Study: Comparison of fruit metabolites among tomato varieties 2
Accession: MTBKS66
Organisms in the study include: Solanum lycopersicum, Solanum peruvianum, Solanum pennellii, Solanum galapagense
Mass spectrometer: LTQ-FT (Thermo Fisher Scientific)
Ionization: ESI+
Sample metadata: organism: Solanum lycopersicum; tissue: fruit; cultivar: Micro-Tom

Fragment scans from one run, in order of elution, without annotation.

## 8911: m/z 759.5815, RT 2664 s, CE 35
- 443.0886,71
- 454.2653,98
- 455.2701,198
- 478.3097,161
- 479.3646,315
- 481.3242,143
- 496.3474,502
- 497.3660,427
- 502.3427,999
- 503.4090,472
- 520.2092,331
- 553.6980,433
- 576.3130,230
- 709.0098,152

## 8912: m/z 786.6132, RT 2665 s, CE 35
- 478.1254,80
- 502.3523,171
- 504.2119,745
- 522.2330,367
- 524.3821,119
- 553.8256,999
- 644.0951,87
- 645.5071,243
- 654.3344,76
- 657.9742,125
- 667.4933,61
- 668.3234,237
- 750.4310,180
- 768.2967,202

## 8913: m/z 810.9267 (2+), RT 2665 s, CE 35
- 665.8248,88
- 666.5987,67
- 680.0697,498
- 680.9236,75
- 722.7322,129
- 736.5566,999
- 737.3732,132
- 788.0566,168
- 793.5825,78
- 1065.4180,57
- 1164.5255,177
- 1165.5188,84
- 1221.4865,64
- 1222.6132,45

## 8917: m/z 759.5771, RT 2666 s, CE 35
- 443.3444,209
- 455.0842,87
- 478.4583,788
- 496.3771,796
- 497.4386,391
- 502.3966,999
- 503.6774,401
- 520.0424,209
- 548.6888,508
- 564.5329,213
- 575.4180,219
- 587.6975,177
- 617.4186,110
- 741.3290,96

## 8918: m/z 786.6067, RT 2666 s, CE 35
- 283.0711,96
- 503.9028,107
- 504.5187,274
- 522.4177,462
- 524.5737,311
- 530.8318,128
- 553.7917,999
- 554.4311,136
- 601.6547,143
- 629.0846,78
- 668.4511,334
- 727.0954,121
- 768.1558,263
- 768.8585,189

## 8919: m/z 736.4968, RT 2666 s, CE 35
- 595.3884,999

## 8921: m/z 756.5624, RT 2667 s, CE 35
- 341.3027,91
- 478.2874,585
- 496.4096,999
- 501.5562,60
- 502.6035,894
- 505.3923,65
- 520.5007,215
- 547.1381,52
- 573.4344,101
- 575.4884,231
- 577.1485,149
- 660.7041,82

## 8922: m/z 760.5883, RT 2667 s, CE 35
- 227.2213,221
- 308.3762,104
- 350.1382,152
- 478.3221,189
- 480.6509,241
- 496.3814,468
- 497.5037,89
- 499.8298,117
- 503.2283,142
- 504.4474,190
- 547.2374,198
- 575.3431,999
- 668.1714,140
- 742.4112,118

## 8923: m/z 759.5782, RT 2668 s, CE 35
- 221.0269,233
- 399.3863,126
- 421.8533,180
- 455.3616,154
- 465.2440,520
- 478.3653,999
- 496.3668,848
- 497.4646,228
- 502.3140,775
- 503.5057,279
- 520.5969,164
- 575.6234,111
- 636.4882,148
- 736.9957,114

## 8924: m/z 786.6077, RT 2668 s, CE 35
- 478.3953,239
- 502.5610,400
- 503.2424,345
- 504.4704,999
- 520.3029,117
- 522.3932,194
- 553.7579,504
- 601.4586,479
- 657.9808,241
- 663.5457,119
- 668.5889,213
- 686.4855,144
- 757.7650,129
- 768.2802,327

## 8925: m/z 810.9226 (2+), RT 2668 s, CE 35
- 665.9807,193
- 679.8276,428
- 680.4767,422
- 722.3440,136
- 723.0056,100
- 736.3279,999
- 737.0428,698
- 788.0883,280
- 793.2320,114
- 793.9862,72
- 1065.4340,129
- 1164.4785,251
- 1165.4559,159
- 1221.5459,126

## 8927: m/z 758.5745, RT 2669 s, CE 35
- 419.3912,445
- 478.4919,317
- 479.5758,174
- 496.3396,999
- 502.4524,687
- 520.3157,194
- 538.0659,197
- 545.9982,180
- 575.9910,101
- 577.5696,80
- 608.5228,96
- 624.1650,94
- 740.3253,347

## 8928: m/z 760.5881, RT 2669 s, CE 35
- 478.2932,449
- 479.4535,256
- 483.4088,183
- 496.3030,412
- 497.0174,148
- 498.1084,286
- 503.3714,331
- 504.3823,921
- 522.3599,117
- 547.2851,149
- 575.4012,999
- 577.8900,101
- 619.6864,102
- 724.4081,149

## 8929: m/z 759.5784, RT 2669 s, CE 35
- 420.2463,314
- 478.3018,464
- 479.3424,144
- 496.4764,999
- 497.3354,170
- 502.2443,602
- 509.4304,90
- 521.1191,306
- 535.4805,148
- 574.7457,81
- 709.7183,207
- 712.9353,85
- 715.4622,107
- 739.3484,145

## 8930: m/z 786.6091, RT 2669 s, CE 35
- 502.2953,625
- 503.5266,343
- 504.3623,458
- 522.3615,604
- 524.3655,161
- 553.7558,999
- 554.7100,164
- 601.5508,394
- 603.4272,150
- 645.5434,232
- 654.4669,168
- 658.0576,206
- 752.2298,158
- 767.9188,189

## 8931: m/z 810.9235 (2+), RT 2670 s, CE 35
- 665.8078,103
- 679.7637,278
- 680.4476,260
- 722.5692,141
- 727.6582,58
- 736.4991,999
- 737.4957,109
- 788.1357,203
- 793.0865,83
- 793.9944,58
- 1065.4795,67
- 1164.4568,181
- 1165.5371,92
- 1221.5027,58

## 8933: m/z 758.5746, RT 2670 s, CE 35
- 313.0840,68
- 319.3983,93
- 426.3812,41
- 478.3463,935
- 496.3494,566
- 502.4603,999
- 573.5411,107
- 575.7737,43
- 615.4859,133
- 629.7253,257
- 660.2714,110
- 740.8324,96

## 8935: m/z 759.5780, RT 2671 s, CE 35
- 421.1507,141
- 478.3303,363
- 479.3932,396
- 496.3629,993
- 497.3867,901
- 502.4186,472
- 503.5417,999
- 520.3082,58
- 576.4271,425
- 597.6815,105
- 618.1111,62
- 630.8580,86
- 659.5809,120
- 716.5786,309

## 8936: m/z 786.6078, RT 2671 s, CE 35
- 445.7193,140
- 502.5267,138
- 504.3348,666
- 518.5020,188
- 520.4205,137
- 522.1552,999
- 553.4930,685
- 554.1509,294
- 601.4763,181
- 603.4547,129
- 624.5711,379
- 668.3215,237
- 740.0167,400
- 768.3331,268

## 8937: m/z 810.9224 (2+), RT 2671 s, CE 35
- 665.9857,104
- 680.0557,465
- 680.9152,49
- 722.6627,120
- 727.6837,50
- 736.5368,999
- 737.4073,108
- 788.0948,163
- 793.2455,80
- 1065.4529,66
- 1164.4991,142
- 1165.4706,81
- 1221.4983,71
- 1222.5449,41

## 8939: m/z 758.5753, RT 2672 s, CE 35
- 478.5295,578
- 496.3771,999
- 502.4772,670
- 504.4163,183
- 573.5232,91
- 575.4053,186
- 617.1212,57
- 660.3044,83
- 715.3580,69
- 740.4354,179

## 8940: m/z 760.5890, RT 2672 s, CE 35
- 478.7127,87
- 492.2877,100
- 496.4988,382
- 497.3641,184
- 498.4967,146
- 502.3824,255
- 503.7715,578
- 504.5261,268
- 549.1297,111
- 575.4434,999
- 577.4857,88
- 598.7608,115
- 742.6894,179
- 746.5132,177

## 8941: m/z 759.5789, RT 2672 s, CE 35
- 230.0866,238
- 335.1279,88
- 367.3519,97
- 479.2585,181
- 496.3998,780
- 497.5396,620
- 502.2233,402
- 503.4758,999
- 521.0549,230
- 574.7520,223
- 576.3748,106
- 596.8325,179
- 696.4100,202
- 723.3909,147

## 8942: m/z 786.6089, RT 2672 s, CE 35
- 501.9479,216
- 503.4279,153
- 504.4459,837
- 522.4574,295
- 524.6194,92
- 548.5772,200
- 553.5963,999
- 554.2686,369
- 601.5972,267
- 624.3343,121
- 645.5361,131
- 658.5623,199
- 670.6833,117
- 768.3504,135

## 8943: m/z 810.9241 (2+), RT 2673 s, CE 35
- 666.1015,136
- 680.0223,543
- 680.9041,58
- 722.5986,166
- 727.6737,58
- 736.5477,999
- 737.3891,109
- 788.0653,171
- 793.2400,106
- 1065.3739,69
- 1164.5248,198
- 1165.5472,95
- 1221.4304,77
- 1222.6255,47

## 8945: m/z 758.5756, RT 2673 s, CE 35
- 244.0446,78
- 317.2131,89
- 340.8738,118
- 478.3881,230
- 496.3667,999
- 502.4318,545
- 520.0555,308
- 541.4904,53
- 570.5704,41
- 575.5447,379
- 610.4285,61
- 617.5334,465
- 633.5378,93
- 740.4682,173

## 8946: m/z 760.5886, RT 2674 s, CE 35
- 319.1042,175
- 413.4473,125
- 428.9872,192
- 447.3441,247
- 478.3763,389
- 479.2791,129
- 496.3881,781
- 497.5400,240
- 503.8319,200
- 504.5273,700
- 505.2185,187
- 521.3094,190
- 522.3550,352
- 575.5705,999

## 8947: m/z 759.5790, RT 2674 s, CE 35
- 361.2468,162
- 444.3042,139
- 470.3280,190
- 478.4400,753
- 496.3876,546
- 497.2916,137
- 502.3470,999
- 503.4653,527
- 520.6585,327
- 574.4883,138
- 575.4285,135
- 576.6832,361
- 670.1803,278
- 738.0829,303

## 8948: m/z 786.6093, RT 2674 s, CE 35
- 478.5143,177
- 496.4861,349
- 502.3110,809
- 504.4044,999
- 522.3718,565
- 526.3198,176
- 534.4458,198
- 553.7422,597
- 624.2783,247
- 645.3846,396
- 686.5351,177
- 704.0322,265
- 722.3832,249
- 750.3755,337

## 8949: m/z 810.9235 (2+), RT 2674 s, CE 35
- 666.0517,114
- 680.0587,603
- 680.9128,62
- 722.5740,168
- 727.7403,72
- 736.5410,999
- 737.4782,146
- 788.0814,198
- 793.1765,89
- 1065.4523,63
- 1164.5142,193
- 1165.4636,101
- 1221.4706,76
- 1222.5696,52

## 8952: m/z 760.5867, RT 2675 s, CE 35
- 478.2083,172
- 496.2776,301
- 503.3079,392
- 504.4035,498
- 517.3815,79
- 535.4703,54
- 547.0876,115
- 575.4682,999
- 577.2299,240
- 720.2168,56
- 724.5388,76
- 742.6130,157

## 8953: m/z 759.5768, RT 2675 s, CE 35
- 467.7192,234
- 478.4277,999
- 479.7300,143
- 496.2791,930
- 497.4914,310
- 502.5672,743
- 503.4568,366
- 504.3835,140
- 574.4368,95
- 575.7617,352
- 661.2830,414
- 712.3535,187
- 716.5889,139
- 735.3632,550

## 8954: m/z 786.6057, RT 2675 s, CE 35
- 351.3929,112
- 478.4741,159
- 503.4373,131
- 504.3809,999
- 522.4595,631
- 524.3137,90
- 553.7957,337
- 591.2748,90
- 601.5659,105
- 628.3692,95
- 645.3751,281
- 737.9321,175
- 743.6266,102
- 750.3807,91

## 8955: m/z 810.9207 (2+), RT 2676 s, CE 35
- 666.0370,122
- 679.7900,294
- 680.4622,245
- 722.5479,171
- 736.5637,999
- 737.4152,90
- 787.8300,80
- 788.6276,132
- 793.4352,82
- 1065.4004,79
- 1164.5083,178
- 1165.5449,92
- 1221.4589,76
- 1222.5554,42

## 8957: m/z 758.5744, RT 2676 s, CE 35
- 478.4044,699
- 496.4230,560
- 502.4113,999
- 520.0317,172
- 575.3757,225
- 617.2123,138
- 633.3261,60
- 714.7185,144

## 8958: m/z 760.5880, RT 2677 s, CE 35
- 337.6615,47
- 391.4742,63
- 444.3329,60
- 457.1298,139
- 496.3494,270
- 497.6630,125
- 502.2601,41
- 504.4012,268
- 522.0797,41
- 575.4218,999
- 577.6151,113
- 695.9625,86
- 703.6237,42

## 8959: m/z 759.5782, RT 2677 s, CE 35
- 478.4777,964
- 479.4120,140
- 496.3099,999
- 497.1462,270
- 502.4382,742
- 503.4545,720
- 515.6599,71
- 520.3378,221
- 521.4162,314
- 576.6954,94
- 617.6664,130
- 638.9285,202
- 714.5250,182

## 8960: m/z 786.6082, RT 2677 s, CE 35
- 352.0744,116
- 372.3336,126
- 502.4792,156
- 503.3372,136
- 504.5229,999
- 522.3919,485
- 554.7295,242
- 601.3101,258
- 603.3856,133
- 624.5699,119
- 657.3680,109
- 658.4278,142
- 698.5340,146
- 740.4813,139

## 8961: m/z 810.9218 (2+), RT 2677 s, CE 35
- 666.0298,108
- 679.7943,311
- 680.4416,267
- 722.3588,89
- 723.0648,75
- 736.5179,999
- 737.3793,97
- 788.0831,197
- 793.0981,73
- 1065.4087,85
- 1164.5103,174
- 1165.5378,108
- 1221.5581,66
- 1222.5548,49

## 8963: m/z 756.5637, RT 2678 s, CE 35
- 397.2299,149
- 478.3475,438
- 496.3188,327
- 502.4283,999
- 520.3619,324
- 573.3909,78
- 575.5733,66
- 599.4330,140
- 617.4930,124
- 642.4294,182
- 721.9371,79

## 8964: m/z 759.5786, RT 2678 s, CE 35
- 478.2686,194
- 479.4514,452
- 496.3561,999
- 497.4191,823
- 502.5239,903
- 503.6545,560
- 519.3929,112
- 520.6037,237
- 549.3181,135
- 617.4633,137
- 618.1955,207
- 724.4447,236
- 736.4791,238
- 741.4627,462

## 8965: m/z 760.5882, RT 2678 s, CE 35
- 305.2495,186
- 352.0221,67
- 433.1282,64
- 478.5115,715
- 496.3528,282
- 503.3517,148
- 504.5482,309
- 545.3591,59
- 552.8311,115
- 575.3873,999
- 577.5917,59
- 696.0751,134
- 732.2927,302
- 743.2180,88

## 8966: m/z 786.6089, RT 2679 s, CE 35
- 502.2472,311
- 503.4338,147
- 504.3940,999
- 506.2703,122
- 515.1561,82
- 522.3940,180
- 553.7270,767
- 558.7990,68
- 601.6053,243
- 620.5481,110
- 663.8158,66
- 668.1644,113
- 727.4657,62
- 767.9882,60

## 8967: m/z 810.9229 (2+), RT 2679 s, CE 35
- 666.0348,197
- 679.7949,449
- 680.4841,454
- 722.6190,233
- 727.6968,88
- 736.2672,999
- 736.9818,856
- 787.8601,154
- 788.6154,165
- 793.1892,158
- 1065.4263,99
- 1164.5186,268
- 1165.5571,168
- 1221.4841,105

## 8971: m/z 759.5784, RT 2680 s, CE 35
- 273.1501,129
- 367.4341,200
- 377.2320,92
- 446.9063,166
- 478.0502,77
- 496.4504,498
- 497.3313,172
- 502.3837,999
- 503.3484,431
- 575.1246,214
- 618.5010,99
- 669.3438,248
- 735.5384,81
- 740.2412,93

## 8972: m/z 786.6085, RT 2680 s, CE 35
- 380.9542,123
- 478.3553,261
- 502.4753,270
- 503.9504,999
- 504.5839,191
- 522.1172,742
- 547.8912,238
- 553.3939,776
- 554.0367,327
- 601.5981,441
- 657.5947,259
- 668.3343,215
- 680.4225,195
- 740.3821,156

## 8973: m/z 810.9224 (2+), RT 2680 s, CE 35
- 666.0221,260
- 679.7726,472
- 680.4728,381
- 722.3856,152
- 723.0053,141
- 727.7636,120
- 736.2778,999
- 736.9537,890
- 788.0983,326
- 793.2459,163
- 1065.5106,141
- 1164.5438,281
- 1165.5258,136
- 1221.5178,130

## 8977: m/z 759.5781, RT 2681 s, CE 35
- 437.2202,88
- 455.1461,161
- 471.8766,373
- 478.4800,669
- 496.1699,650
- 497.4079,526
- 502.3166,999
- 503.4585,971
- 507.3094,96
- 520.5230,134
- 521.2672,89
- 576.7258,69
- 683.0281,328
- 742.5440,130

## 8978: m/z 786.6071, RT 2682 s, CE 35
- 479.5422,203
- 502.4218,245
- 503.2354,269
- 504.2704,999
- 522.4033,453
- 547.5998,182
- 553.7564,730
- 585.5222,153
- 601.5824,177
- 608.2037,133
- 644.7490,103
- 668.2465,258
- 754.7126,138
- 771.4793,145

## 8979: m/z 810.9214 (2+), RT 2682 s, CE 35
- 666.0098,254
- 680.0453,967
- 680.9072,152
- 722.5552,212
- 727.7278,87
- 736.3124,999
- 737.0452,926
- 788.0637,310
- 793.5915,161
- 994.3599,89
- 1065.3867,129
- 1164.4158,290
- 1165.5181,215
- 1221.4883,158

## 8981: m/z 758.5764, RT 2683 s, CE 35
- 341.1099,53
- 496.4078,997
- 502.4211,999
- 503.3448,65
- 573.7090,65
- 575.6414,123
- 709.6420,82
- 740.5713,45

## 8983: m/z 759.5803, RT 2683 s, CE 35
- 390.1936,296
- 455.1177,189
- 478.3583,693
- 479.3546,246
- 496.5779,999
- 497.3713,164
- 502.4143,994
- 503.3653,448
- 578.4444,181
- 599.6364,136
- 609.0062,190
- 632.3381,369
- 654.1721,200
- 741.3879,215

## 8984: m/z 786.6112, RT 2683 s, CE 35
- 417.9722,109
- 445.3682,183
- 478.6523,176
- 502.3589,213
- 503.8231,308
- 504.4520,999
- 522.2852,848
- 524.4269,177
- 553.6854,576
- 645.6633,281
- 725.4591,370
- 740.7628,139
- 764.7083,149
- 768.4659,511

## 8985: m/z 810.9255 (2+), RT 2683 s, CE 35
- 666.0536,248
- 680.1016,891
- 680.9631,65
- 722.6398,198
- 727.6066,61
- 736.3245,999
- 736.9737,867
- 788.1456,290
- 793.1312,149
- 994.4507,60
- 1065.4213,94
- 1164.4724,283
- 1165.5372,186
- 1221.5621,148

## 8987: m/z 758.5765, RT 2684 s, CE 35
- 478.3942,967
- 479.4911,42
- 496.3602,623
- 502.5239,999
- 503.2509,116
- 573.1599,44
- 575.4005,176
- 595.5684,140
- 651.2729,166
- 660.5453,87
- 715.4122,64
- 730.8787,116
- 736.4068,134

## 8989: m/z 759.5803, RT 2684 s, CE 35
- 349.0472,126
- 477.7839,137
- 478.4682,999
- 479.4980,860
- 496.3260,870
- 497.2361,647
- 503.4789,745
- 574.5402,95
- 576.6740,275
- 610.0039,183
- 699.5472,84
- 701.6279,326
- 716.5730,520
- 731.2194,105

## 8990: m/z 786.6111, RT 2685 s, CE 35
- 431.8580,103
- 502.4113,347
- 504.4203,999
- 520.2703,135
- 522.3421,558
- 524.3511,216
- 554.4807,99
- 577.6268,133
- 601.3924,331
- 613.0357,136
- 645.8870,140
- 668.0020,88
- 736.6552,146
- 768.3663,112

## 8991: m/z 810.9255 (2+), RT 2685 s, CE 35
- 665.7835,67
- 666.5335,71
- 680.0646,481
- 722.3876,61
- 723.1431,77
- 736.5468,999
- 737.3947,106
- 787.8022,93
- 788.5402,89
- 793.3233,90
- 1065.4814,73
- 1164.5098,175
- 1165.4873,89
- 1221.5276,63

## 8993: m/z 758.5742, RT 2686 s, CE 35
- 470.0173,209
- 478.4312,999
- 496.2316,883
- 496.8586,43
- 502.5142,967
- 573.3168,292
- 575.2780,266
- 617.5645,127
- 660.8173,48
- 713.4825,132
- 715.0370,57
- 741.7121,62

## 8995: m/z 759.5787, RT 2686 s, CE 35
- 478.3775,300
- 479.3529,290
- 480.6923,103
- 496.3740,996
- 497.2200,559
- 502.5272,999
- 503.5603,375
- 527.3223,90
- 565.5441,156
- 575.8276,131
- 595.8604,113
- 624.8817,80
- 716.1122,96
- 741.3676,71

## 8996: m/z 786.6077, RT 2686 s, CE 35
- 478.3203,182
- 502.3753,283
- 504.3573,999
- 506.6042,76
- 522.0659,205
- 530.4335,117
- 553.8063,498
- 554.4113,265
- 601.4885,226
- 627.8282,79
- 645.3537,225
- 732.1205,88
- 736.1273,103
- 768.4963,94

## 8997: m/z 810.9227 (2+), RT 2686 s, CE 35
- 665.9437,121
- 680.0397,528
- 680.8922,60
- 722.6089,135
- 736.5481,999
- 737.3902,74
- 787.9661,162
- 788.7773,50
- 793.2956,107
- 994.4438,49
- 1065.4397,74
- 1164.5243,185
- 1165.5142,96
- 1221.4639,78

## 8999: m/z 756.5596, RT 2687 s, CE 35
- 341.8201,206
- 429.1759,155
- 437.4257,52
- 478.4191,313
- 496.5997,999
- 502.3793,512
- 520.4529,247
- 575.5842,146
- 607.7772,359
- 685.2244,61
- 715.5163,405

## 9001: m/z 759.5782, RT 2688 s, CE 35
- 331.2833,144
- 478.4064,703
- 479.3282,85
- 496.3901,999
- 497.3688,97
- 501.3083,113
- 502.4297,978
- 503.3313,242
- 520.6194,60
- 575.8770,258
- 576.9239,136
- 661.4104,59

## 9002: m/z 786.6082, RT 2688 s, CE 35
- 478.3671,290
- 479.2819,110
- 485.0538,135
- 502.5364,159
- 504.3301,999
- 509.3122,160
- 515.6049,118
- 522.3943,764
- 529.6887,142
- 554.5530,188
- 578.4533,110
- 601.5228,162
- 645.3332,168
- 768.1991,410

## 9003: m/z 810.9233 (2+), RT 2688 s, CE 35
- 666.0241,272
- 680.0873,810
- 680.9979,71
- 722.5959,185
- 736.4116,999
- 737.0818,755
- 788.0609,253
- 793.1376,73
- 793.7584,77
- 1065.4546,102
- 1164.5271,299
- 1165.5266,144
- 1221.5671,109
- 1222.5610,71

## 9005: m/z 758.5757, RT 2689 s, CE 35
- 365.0779,59
- 478.4595,273
- 496.2593,195
- 502.3171,999
- 520.0929,40
- 575.3443,233
- 607.7482,74

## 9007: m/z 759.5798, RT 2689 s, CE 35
- 478.3710,383
- 496.4511,999
- 497.2214,169
- 502.2905,690
- 503.3886,262
- 504.3939,128
- 575.1918,190
- 576.6957,151
- 600.6393,136
- 617.8884,369
- 621.2693,113
- 697.1756,195
- 735.1631,181
- 739.2798,152

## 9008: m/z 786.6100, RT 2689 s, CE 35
- 389.4578,142
- 478.5544,141
- 479.4974,196
- 502.2713,173
- 503.8875,416
- 504.5109,999
- 522.4009,328
- 553.5390,841
- 643.2444,184
- 645.3596,582
- 658.3885,213
- 735.3773,141
- 768.1047,294
- 768.8488,204

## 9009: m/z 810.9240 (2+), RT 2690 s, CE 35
- 666.0982,178
- 680.0643,605
- 722.5808,132
- 727.7516,60
- 736.5370,999
- 737.3976,145
- 788.0745,225
- 793.1872,75
- 994.4030,45
- 1065.4446,59
- 1066.5166,43
- 1164.4797,151
- 1165.5024,107
- 1221.5271,70

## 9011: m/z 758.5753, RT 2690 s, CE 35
- 404.8916,113
- 443.2303,230
- 477.7825,258
- 478.4908,349
- 496.4438,814
- 502.3651,999
- 520.3562,119
- 573.8267,41
- 575.4091,53
- 582.6994,301
- 697.5947,70
- 713.4072,138
- 722.2949,136
- 729.7352,81

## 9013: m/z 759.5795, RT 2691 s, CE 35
- 437.4973,78
- 479.3472,215
- 496.3206,999
- 497.3966,231
- 502.4731,496
- 503.4488,265
- 575.9694,113
- 630.6961,57
- 676.0429,66
- 723.1494,75
- 741.6657,75

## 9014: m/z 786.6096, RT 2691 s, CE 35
- 387.3631,66
- 478.3101,185
- 502.4949,310
- 504.4715,346
- 506.3525,88
- 522.2832,508
- 523.9643,60
- 553.5047,999
- 554.3983,121
- 575.3312,80
- 603.4526,119
- 624.2755,113
- 650.2627,61
- 742.3506,127

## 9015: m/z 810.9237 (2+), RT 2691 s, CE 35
- 666.0472,123
- 680.0422,519
- 680.9427,58
- 722.5536,117
- 736.5568,999
- 737.3976,99
- 788.0349,189
- 793.3661,108
- 1065.3545,89
- 1066.4860,43
- 1164.4858,199
- 1165.5186,118
- 1221.4238,74
- 1222.5902,42

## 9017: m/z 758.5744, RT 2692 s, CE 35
- 477.8049,144
- 478.5364,412
- 479.8030,63
- 496.4600,117
- 502.3351,999
- 573.4200,100
- 575.5840,233
- 608.4528,47
- 741.1328,338

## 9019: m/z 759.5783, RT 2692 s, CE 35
- 322.2278,341
- 337.1131,460
- 478.4938,969
- 479.3723,503
- 496.3290,749
- 497.6078,358
- 502.1237,999
- 503.4865,596
- 519.8066,306
- 520.6522,208
- 575.7523,421
- 613.3339,239
- 630.0346,336
- 741.1392,396

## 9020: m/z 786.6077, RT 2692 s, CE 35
- 445.4717,166
- 478.4180,730
- 502.4468,293
- 504.4438,999
- 522.3233,715
- 576.6826,192
- 601.5693,187
- 603.5429,223
- 628.3117,168
- 645.3646,220
- 658.5065,180
- 684.7408,195
- 750.7260,305
- 754.6341,241

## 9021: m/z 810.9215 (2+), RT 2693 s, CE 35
- 666.0358,193
- 679.8979,447
- 680.5097,308
- 722.6428,193
- 736.3964,999
- 736.9990,595
- 788.0867,235
- 793.5276,125
- 994.3826,69
- 1065.4685,89
- 1164.5112,255
- 1165.4646,153
- 1221.5422,95
- 1222.5044,61

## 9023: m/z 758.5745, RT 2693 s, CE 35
- 441.3941,45
- 478.3843,360
- 496.3761,683
- 500.7400,97
- 502.4670,999
- 505.2003,49
- 520.3690,245
- 576.8842,85
- 596.3501,84
- 699.1855,102
- 715.5071,98
- 736.2309,146

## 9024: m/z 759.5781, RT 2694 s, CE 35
- 286.7142,319
- 355.4218,390
- 453.4985,99
- 478.4809,847
- 480.6755,78
- 496.3426,572
- 497.3007,999
- 501.9811,644
- 502.9708,789
- 574.6667,90
- 576.4568,183
- 618.5204,227
- 661.4765,127
- 731.3484,153

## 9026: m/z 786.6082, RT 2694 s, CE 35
- 500.3045,313
- 502.4144,391
- 503.6149,689
- 504.4125,491
- 522.1236,801
- 522.7608,207
- 553.5436,651
- 601.6309,317
- 622.1087,171
- 645.4457,999
- 662.7377,374
- 728.5561,242
- 740.2557,522
- 768.4044,350

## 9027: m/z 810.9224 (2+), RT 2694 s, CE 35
- 665.7211,91
- 666.4878,74
- 680.0622,482
- 722.5286,125
- 736.5495,999
- 737.3758,90
- 788.0530,185
- 793.1669,84
- 994.3991,45
- 1065.5039,97
- 1164.4789,160
- 1165.4707,96
- 1221.5248,80
- 1222.5350,47

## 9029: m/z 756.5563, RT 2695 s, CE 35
- 319.3081,78
- 419.4625,80
- 467.2028,91
- 478.3167,448
- 496.3036,537
- 502.4022,999
- 572.7983,52
- 573.5773,73
- 575.6048,79
- 579.3035,182
- 629.6192,53
- 635.2371,41
- 740.1623,71

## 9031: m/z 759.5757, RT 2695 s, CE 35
- 366.9926,170
- 478.4963,814
- 479.5543,293
- 496.3954,906
- 497.4767,236
- 502.5132,999
- 503.3561,317
- 576.6490,100
- 597.3988,85
- 604.6198,284
- 661.4320,131
- 662.5977,115
- 716.1917,117
- 741.6317,97

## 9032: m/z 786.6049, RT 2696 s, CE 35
- 479.3291,158
- 502.4437,315
- 504.4041,575
- 511.7717,243
- 520.3115,96
- 522.3303,836
- 524.3893,174
- 554.0081,999
- 601.7314,142
- 603.5361,225
- 658.0601,99
- 668.3215,98
- 743.3715,111
- 768.0941,710

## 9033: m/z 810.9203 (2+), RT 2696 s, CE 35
- 666.1279,247
- 680.0656,856
- 680.8714,105
- 722.6570,201
- 736.3156,999
- 736.9708,838
- 787.9371,162
- 788.5567,168
- 793.2606,147
- 1065.3766,157
- 1066.4304,78
- 1164.5004,243
- 1165.5111,170
- 1221.5176,82

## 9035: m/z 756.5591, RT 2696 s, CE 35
- 347.2991,104
- 478.3528,999
- 502.2950,923
- 520.1531,477
- 573.5475,463
- 634.6442,384
- 726.5684,112
- 740.5468,254

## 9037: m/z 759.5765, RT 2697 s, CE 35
- 388.3809,266
- 422.3757,88
- 457.3190,201
- 478.8420,661
- 496.3979,184
- 497.2272,999
- 502.3757,574
- 503.4249,290
- 520.2309,99
- 548.3198,106
- 583.3978,147
- 661.3690,131
- 741.3061,61
- 742.6859,128

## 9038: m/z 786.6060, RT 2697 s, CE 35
- 456.4325,230
- 492.5562,214
- 502.5367,466
- 504.3420,916
- 522.3946,999
- 553.3431,281
- 554.0643,210
- 558.6434,396
- 575.0713,227
- 586.4336,260
- 601.4068,271
- 645.4008,305
- 671.8166,185
- 768.4532,285

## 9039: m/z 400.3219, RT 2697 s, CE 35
- 320.7190,160
- 321.3604,999
- 322.3361,128

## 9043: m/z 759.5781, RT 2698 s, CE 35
- 281.9781,47
- 367.3150,64
- 478.3494,447
- 496.4030,823
- 497.4105,391
- 502.4012,999
- 503.3799,257
- 521.2847,207
- 576.3212,157
- 578.6553,129
- 643.2468,87
- 659.0412,50
